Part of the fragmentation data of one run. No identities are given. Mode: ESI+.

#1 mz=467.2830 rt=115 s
vs [over 50%]: 467.2847
s [15 to 50%]: 343.1902
m [4 to 15%]: 228.1804	113.0334	105.0435	355.2862	345.2091	331.1891	344.1941
w [up to 4%]: 229.1849	164.0866	219.1400	337.2753	346.2032

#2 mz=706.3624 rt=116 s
vs [over 50%]: 706.3628
m [4 to 15%]: 417.2277	198.0395	644.0091	312.1142
w [up to 4%]: 524.3058	215.0694	622.0296	645.0067	214.0355	225.0555	226.0539	437.1898	393.1497

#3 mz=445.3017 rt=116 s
vs [over 50%]: 168.0808	136.0515
s [15 to 50%]: 185.1087	321.2094	169.0816	153.0810	309.2053
m [4 to 15%]: 137.0534	307.1922	323.2264	322.2126	226.1358

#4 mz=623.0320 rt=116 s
vs [over 50%]: 623.0321	540.0044
s [15 to 50%]: 477.9857	558.0156	475.9902	393.9636	455.9832
m [4 to 15%]: 415.9666	413.9709	331.9450	541.0057	351.9525	289.9313	457.9778

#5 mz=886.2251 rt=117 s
vs [over 50%]: 886.2218	790.2228
s [15 to 50%]: 850.2506	792.2206	791.2280	852.2393	851.2494	826.1996	793.2206	828.1970
m [4 to 15%]: 827.2037	853.2458	424.0921	829.1989

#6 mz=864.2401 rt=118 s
vs [over 50%]: 214.0362	196.0235	126.0654	367.0330
s [15 to 50%]: 591.0748	864.2407	804.2203	806.2155	186.0932	593.0802	171.9856	580.1772	768.2419	519.0173

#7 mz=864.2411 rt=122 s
vs [over 50%]: 214.0356	196.0242	126.0656	591.0783
s [15 to 50%]: 171.9865	806.2142	367.0329	580.1777	768.2397	804.2186	186.0928	864.2446	593.0767	805.2219

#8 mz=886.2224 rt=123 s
vs [over 50%]: 790.2239	886.2211	850.2462
s [15 to 50%]: 792.2242	791.2270	851.2516	852.2444	826.2028	828.2011
m [4 to 15%]: 793.2231	853.2466	827.2043	829.2090	424.0900

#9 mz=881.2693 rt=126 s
vs [over 50%]: 790.2238
s [15 to 50%]: 850.2471	826.2024	791.2271
m [4 to 15%]: 851.2463	864.2405	367.0317	804.2169	186.0949	214.0360	126.0653	768.2418	827.2113	866.2454

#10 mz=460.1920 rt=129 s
vs [over 50%]: 422.2156	102.0627
s [15 to 50%]: 424.2123	120.0747	423.2195	425.2178	390.1884
m [4 to 15%]: 388.2337	391.1752	88.0456	70.0315	426.2115	121.0752	168.0804

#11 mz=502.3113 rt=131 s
vs [over 50%]: 502.3104
m [4 to 15%]: 442.2875	443.2919
w [up to 4%]: 410.2617	306.1919	444.2945	343.1483	472.3041	412.2772	428.2690	414.2520

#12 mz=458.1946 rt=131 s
vs [over 50%]: 168.0801	422.2154	102.0628	185.1080
s [15 to 50%]: 323.2232	136.0505	424.2137	392.1898	120.0755
m [4 to 15%]: 88.0462	153.0800	324.2258	169.0829	321.2055

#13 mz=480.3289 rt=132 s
vs [over 50%]: 178.1022	238.1274
s [15 to 50%]: 161.0743	448.3012	416.2721	345.1903
m [4 to 15%]: 179.1062	122.0333	449.3015	179.0874	327.1735	356.2516	239.1305	133.0753

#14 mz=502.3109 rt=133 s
vs [over 50%]: 502.3108
m [4 to 15%]: 442.2870
w [up to 4%]: 443.2922	410.2612	306.1951	460.2980	428.2712	444.2927	472.3015

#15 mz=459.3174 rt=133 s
vs [over 50%]: 168.0804	185.1090	136.0512
s [15 to 50%]: 323.2228
m [4 to 15%]: 169.0835	153.0794	321.2070	324.2268	186.1115	102.0629
w [up to 4%]: 120.0742	422.2158	424.2139	322.2116

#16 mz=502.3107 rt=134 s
vs [over 50%]: 502.3107
m [4 to 15%]: 442.2881
w [up to 4%]: 443.2901	410.2594	306.1945	472.3005	428.2668	460.2972	292.1763	412.2765	444.2928

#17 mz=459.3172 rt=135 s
vs [over 50%]: 168.0805	185.1086	136.0510
s [15 to 50%]: 323.2221
m [4 to 15%]: 153.0796	321.2069	169.0839	324.2256	186.1118	137.0557
w [up to 4%]: 322.2096	291.1942	154.0820	139.0875

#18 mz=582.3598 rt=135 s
vs [over 50%]: 582.3583	391.2016	423.2310
s [15 to 50%]: 518.3062	455.2553	550.3326
m [4 to 15%]: 558.0170	392.2069	168.0798	456.2581	519.3095	424.2365	321.2063	323.2182

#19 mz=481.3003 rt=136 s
vs [over 50%]: 481.2995
s [15 to 50%]: 178.1023
m [4 to 15%]: 345.2055	343.1895	238.1279	161.0746
w [up to 4%]: 448.2994	346.2084	416.2734	479.2841	179.1045	344.1929	133.0754	122.0335

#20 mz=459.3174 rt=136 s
vs [over 50%]: 168.0806	185.1088	136.0511
s [15 to 50%]: 323.2224	321.2067
m [4 to 15%]: 153.0794	169.0838	324.2255	186.1114	137.0549	322.2098
w [up to 4%]: 291.1935	139.0869	108.0517

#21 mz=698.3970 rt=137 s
vs [over 50%]: 290.1265	164.0853
s [15 to 50%]: 417.2317	99.0148	291.1298
m [4 to 15%]: 262.1300	165.0890	418.2348
w [up to 4%]: 224.1475	263.1321	544.3370	292.1311	156.0794	100.0188

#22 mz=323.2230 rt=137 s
vs [over 50%]: 168.0808	136.0510
m [4 to 15%]: 185.1087	169.0842	137.0542	153.0813	108.0537
w [up to 4%]: 94.0370	323.2237	81.0381	93.0389	108.0156	67.0195

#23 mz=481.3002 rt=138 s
vs [over 50%]: 481.2998
m [4 to 15%]: 345.2052	343.1901	178.1025
w [up to 4%]: 238.1285	344.1950	346.2083	161.0739	479.2839	416.2737	448.3006	122.0333	133.0770	179.1038

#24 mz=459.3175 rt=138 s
vs [over 50%]: 168.0806	185.1087	136.0509
s [15 to 50%]: 323.2224	321.2062
m [4 to 15%]: 153.0792	169.0840	186.1117	324.2250	137.0547	322.2100
w [up to 4%]: 108.0527	291.1929	109.0734

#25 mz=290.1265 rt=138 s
vs [over 50%]: 164.0853	99.0148
m [4 to 15%]: 165.0889	149.0605
w [up to 4%]: 132.0576	100.0170	123.0539	121.0397	133.0646	117.0329	101.0179	147.0559

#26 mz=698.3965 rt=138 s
vs [over 50%]: 164.0853	290.1264
s [15 to 50%]: 417.2323	99.0149	291.1297
m [4 to 15%]: 262.1301	165.0887	418.2354
w [up to 4%]: 224.1478	544.3354	263.1330	292.1326	156.0792

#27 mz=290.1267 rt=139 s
vs [over 50%]: 164.0851	99.0147
m [4 to 15%]: 165.0883	149.0598	121.0388	132.0549
w [up to 4%]: 133.0634	100.0191	135.0539

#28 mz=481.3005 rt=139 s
vs [over 50%]: 481.2999
m [4 to 15%]: 343.1909	345.2050	178.1021	238.1275
w [up to 4%]: 479.2845	161.0736	344.1935	448.3003	416.2731	346.2081	122.0335	179.0870	356.2505

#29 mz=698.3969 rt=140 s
vs [over 50%]: 164.0854	290.1264
s [15 to 50%]: 417.2320	99.0149	291.1300
m [4 to 15%]: 262.1299	165.0885	418.2361
w [up to 4%]: 224.1482	544.3356	263.1331	292.1319	156.0792	100.0187

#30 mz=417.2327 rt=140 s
vs [over 50%]: 164.0853
s [15 to 50%]: 99.0149
m [4 to 15%]: 165.0885	290.1258
w [up to 4%]: 262.1305	121.0378	291.1293	149.0603	100.0193

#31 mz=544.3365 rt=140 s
vs [over 50%]: 164.0854	290.1260
s [15 to 50%]: 99.0147	224.1479
m [4 to 15%]: 291.1291	165.0883	262.1293	156.0792	417.2333
w [up to 4%]: 128.0815	225.1508	368.6664	283.1889	446.2977

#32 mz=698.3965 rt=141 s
vs [over 50%]: 164.0854	290.1266
s [15 to 50%]: 417.2325	99.0149	291.1300
m [4 to 15%]: 262.1302	165.0888	418.2357
w [up to 4%]: 224.1485	544.3361	263.1335	292.1326	156.0793	100.0184

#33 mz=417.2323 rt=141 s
vs [over 50%]: 164.0853
s [15 to 50%]: 99.0149
m [4 to 15%]: 165.0888	290.1267
w [up to 4%]: 121.0387	262.1302	291.1291	149.0600	100.0184

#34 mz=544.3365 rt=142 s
vs [over 50%]: 164.0854	290.1263
s [15 to 50%]: 99.0146
m [4 to 15%]: 224.1479	165.0886	291.1298	262.1297	156.0798	417.2339
w [up to 4%]: 128.0816	368.6655	225.1506	263.1330	283.1902

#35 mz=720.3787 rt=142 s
vs [over 50%]: 720.3787
m [4 to 15%]: 431.2398	312.1104
w [up to 4%]: 282.0770	310.0745	432.2425	437.1788	622.3381	313.1132	556.2563	284.0745

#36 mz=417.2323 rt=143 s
vs [over 50%]: 164.0854
s [15 to 50%]: 99.0147
m [4 to 15%]: 165.0887	290.1263
w [up to 4%]: 262.1295	121.0383	291.1303	149.0598	100.0182

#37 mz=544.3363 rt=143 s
vs [over 50%]: 164.0853
s [15 to 50%]: 290.1266	99.0149
m [4 to 15%]: 224.1477	165.0886	291.1298	262.1298	156.0792	417.2311	128.0815
w [up to 4%]: 368.6665	225.1515	283.1886	418.2371

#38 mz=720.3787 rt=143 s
vs [over 50%]: 720.3787
m [4 to 15%]: 431.2403	312.1100
w [up to 4%]: 432.2422	282.0769	313.1144	556.2565	622.3417	437.1784	310.0733	368.6675	291.1551

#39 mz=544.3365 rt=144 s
vs [over 50%]: 164.0854
s [15 to 50%]: 290.1265	99.0150
m [4 to 15%]: 224.1478	165.0891	291.1301	262.1300	156.0797	128.0815	417.2320
w [up to 4%]: 368.6667	225.1522	283.1895	263.1326

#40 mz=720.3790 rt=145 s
vs [over 50%]: 720.3785
m [4 to 15%]: 431.2392	312.1100
w [up to 4%]: 432.2448	282.0767	313.1133	310.0716	368.6654	622.3414	556.2523

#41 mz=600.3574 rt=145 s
vs [over 50%]: 128.0816	156.0795
s [15 to 50%]: 283.1885	164.0852	446.2959
m [4 to 15%]: 129.0845	157.0830	224.1485	447.2998	284.1920	100.0835
w [up to 4%]: 319.1895	369.1678	255.1904

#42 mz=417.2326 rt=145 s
vs [over 50%]: 164.0854
s [15 to 50%]: 99.0150
m [4 to 15%]: 165.0886	290.1264
w [up to 4%]: 262.1302	121.0382	100.0184	149.0605	291.1292

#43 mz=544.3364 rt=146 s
vs [over 50%]: 164.0852
s [15 to 50%]: 290.1266	99.0146
m [4 to 15%]: 224.1480	165.0885	291.1296	262.1305	156.0796	417.2319
w [up to 4%]: 128.0820	368.6671	225.1521	283.1895	418.2342

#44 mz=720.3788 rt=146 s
vs [over 50%]: 720.3787
m [4 to 15%]: 431.2395	312.1097
w [up to 4%]: 432.2425	313.1140	622.3394	282.0776	368.6671	556.2558

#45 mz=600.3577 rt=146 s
vs [over 50%]: 156.0795	128.0815
s [15 to 50%]: 283.1888	164.0856	446.2946
m [4 to 15%]: 157.0809	129.0843	447.3008	284.1913
w [up to 4%]: 182.1707	319.1902	100.0821	224.1468	301.1771

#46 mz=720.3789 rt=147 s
vs [over 50%]: 720.3784
m [4 to 15%]: 431.2401	312.1096
w [up to 4%]: 432.2428	313.1132	622.3392	556.2546	291.1571	282.0767	400.1973	500.2654

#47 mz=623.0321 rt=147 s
vs [over 50%]: 623.0316	540.0039
s [15 to 50%]: 477.9849	558.0150	393.9635	475.9885	455.9824
m [4 to 15%]: 415.9667	413.9704	541.0070	331.9439	351.9524	457.9788	289.9305

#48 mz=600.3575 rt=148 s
vs [over 50%]: 156.0794	128.0816
s [15 to 50%]: 283.1886	164.0845	446.2975
m [4 to 15%]: 129.0856	447.2974	182.1715	157.0817	255.1929	224.1477
w [up to 4%]: 284.1942	165.0901	301.1783

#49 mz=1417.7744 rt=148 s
vs [over 50%]: 720.3784
s [15 to 50%]: 721.3818
m [4 to 15%]: 722.3799
w [up to 4%]: 723.3831

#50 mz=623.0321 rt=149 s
vs [over 50%]: 623.0318	540.0042
s [15 to 50%]: 477.9861	558.0147	475.9899	393.9638	455.9831
m [4 to 15%]: 413.9706	415.9673	331.9438	541.0054	351.9516	289.9319	457.9785

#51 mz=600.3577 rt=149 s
vs [over 50%]: 156.0790	128.0816
s [15 to 50%]: 283.1888	164.0855	446.2953
m [4 to 15%]: 129.0855	157.0817	319.1911	301.1807	100.0848	224.1481
w [up to 4%]: 255.1906	447.2989	368.6645

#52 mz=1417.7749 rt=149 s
vs [over 50%]: 720.3784
s [15 to 50%]: 721.3821
m [4 to 15%]: 722.3801
w [up to 4%]: 723.3827

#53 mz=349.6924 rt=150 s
vs [over 50%]: 128.0815	99.0148
s [15 to 50%]: 164.0853	156.0793
m [4 to 15%]: 129.0846	283.1888	165.0884	100.0830
w [up to 4%]: 290.1261	100.0182	157.0821	182.1704	155.0410	72.0110

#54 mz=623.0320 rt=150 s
vs [over 50%]: 623.0316	540.0045
s [15 to 50%]: 477.9857	558.0158	393.9640	475.9899	455.9817
m [4 to 15%]: 413.9708	415.9662	331.9436	541.0065	351.9517	457.9786	289.9307

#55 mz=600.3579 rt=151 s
vs [over 50%]: 156.0792	128.0810
s [15 to 50%]: 283.1890	164.0855	446.2926
m [4 to 15%]: 157.0817	284.1954	598.3074
w [up to 4%]: 165.0897	182.1694	447.2970	129.0851	217.0721	319.1892

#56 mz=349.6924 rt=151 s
vs [over 50%]: 128.0815	99.0149
s [15 to 50%]: 164.0851	156.0796
m [4 to 15%]: 129.0849	283.1889	100.0833	165.0890
w [up to 4%]: 157.0829	290.1270	100.0188	72.0110	182.1696	155.0416

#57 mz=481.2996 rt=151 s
vs [over 50%]: 481.2999
m [4 to 15%]: 345.2050	479.2857	343.1900
w [up to 4%]: 346.2116	344.1924	341.1759	347.2126	327.1742	105.0380	309.1576	343.1524

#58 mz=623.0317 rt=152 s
vs [over 50%]: 623.0318	540.0042
s [15 to 50%]: 477.9858	558.0153	393.9640	475.9903	455.9832
m [4 to 15%]: 415.9664	413.9707	331.9444	541.0076	351.9508	289.9313	457.9794

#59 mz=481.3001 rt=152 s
vs [over 50%]: 481.3000
m [4 to 15%]: 343.1903	345.2060	479.2819
w [up to 4%]: 344.1898	346.2076	105.0400	327.1707

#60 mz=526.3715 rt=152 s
vs [over 50%]: 178.1023
s [15 to 50%]: 266.1616	476.3335	444.3052	161.0752	196.1148	179.0860	494.3429	210.1317	374.2625	356.2488
m [4 to 15%]: 161.1081	477.3340	462.3157

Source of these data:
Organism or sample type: Moorena bouillonii
Mass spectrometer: impact HD
This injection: latitude and longitude as deposited: 13.27 N, 144.66 E; setting: Guam; extract: dichloromethane-methanol (2:1); material: cyanobacterial biomass; shrimp association: shrimp
Data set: Moorena bouillonii extracts
Tags: Cyanobacterium, Moorena bouillonii
Repository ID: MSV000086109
